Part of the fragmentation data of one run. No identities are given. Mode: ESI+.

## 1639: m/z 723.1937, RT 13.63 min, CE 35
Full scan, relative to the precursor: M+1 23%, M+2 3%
- Tall [> 50 %]: 553.0307 489.1705 382.5552

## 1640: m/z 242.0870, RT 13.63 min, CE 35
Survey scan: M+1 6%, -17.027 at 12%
- Tall [> 50 %]: 224.1249
- Medium [15–50 %]: 224.9977
- Short [≤ 15 %]: 221.0126 212.2360 209.8100 198.2385 196.0142 188.7893 139.1494 125.0678 95.0258

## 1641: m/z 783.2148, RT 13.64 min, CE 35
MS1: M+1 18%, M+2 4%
- Tall [> 50 %]: 414.9279 295.0691

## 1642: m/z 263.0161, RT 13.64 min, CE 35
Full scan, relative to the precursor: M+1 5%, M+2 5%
- Tall [> 50 %]: 245.2006
- Medium [15–50 %]: 245.9183 227.1970 220.0511 218.0468 199.0635 130.8521
- Short [≤ 15 %]: 247.8640 172.1385 123.0724

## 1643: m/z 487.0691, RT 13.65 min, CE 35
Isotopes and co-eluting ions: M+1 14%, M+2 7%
- Tall [> 50 %]: 450.4075 441.2173 425.5153 397.0537

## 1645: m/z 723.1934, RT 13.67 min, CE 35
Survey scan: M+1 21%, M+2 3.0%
- Tall [> 50 %]: 619.5208 561.0809 559.9835

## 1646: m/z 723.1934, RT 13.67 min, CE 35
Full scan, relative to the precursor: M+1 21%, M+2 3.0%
- Tall [> 50 %]: 705.4880 552.6565 360.0703
- Medium [15–50 %]: 562.2073 531.9935 462.1290

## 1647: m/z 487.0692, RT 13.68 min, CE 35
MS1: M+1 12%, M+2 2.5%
- Tall [> 50 %]: 469.3632 397.1487
- Medium [15–50 %]: 470.2975 468.1645 445.1423 441.4145 324.9324 253.0979 205.0732

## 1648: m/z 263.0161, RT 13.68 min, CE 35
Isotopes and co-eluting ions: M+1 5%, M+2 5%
- Tall [> 50 %]: 246.0238 220.0846
- Medium [15–50 %]: 227.8479 204.8211 200.9784 191.0363 187.8929 141.8453 131.0969 84.9247

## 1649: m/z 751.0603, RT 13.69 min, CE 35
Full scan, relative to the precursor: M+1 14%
- Tall [> 50 %]: 627.0626 609.0952
- Medium [15–50 %]: 626.1541 608.2206
- Short [≤ 15 %]: 495.1325 415.1813

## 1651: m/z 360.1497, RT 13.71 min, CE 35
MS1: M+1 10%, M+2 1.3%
- Tall [> 50 %]: 342.8736 324.8477
- Short [≤ 15 %]: 306.7705 289.9815 288.9654 276.3360 259.0627 198.0737 179.9436

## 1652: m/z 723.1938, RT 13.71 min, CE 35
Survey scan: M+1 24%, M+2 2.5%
- Tall [> 50 %]: 705.5496 228.0198

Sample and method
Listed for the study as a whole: Petroselinum crispum, blank sample
Acquired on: LTQ-FT (Thermo Fisher Scientific)
Sample: organism: Petroselinum crispum; treatment: cultivation shelf grown, 15N labeled; cultivar: Paramount; tissue: shoot
Dataset: LC-MS analysis of parsley
Accession: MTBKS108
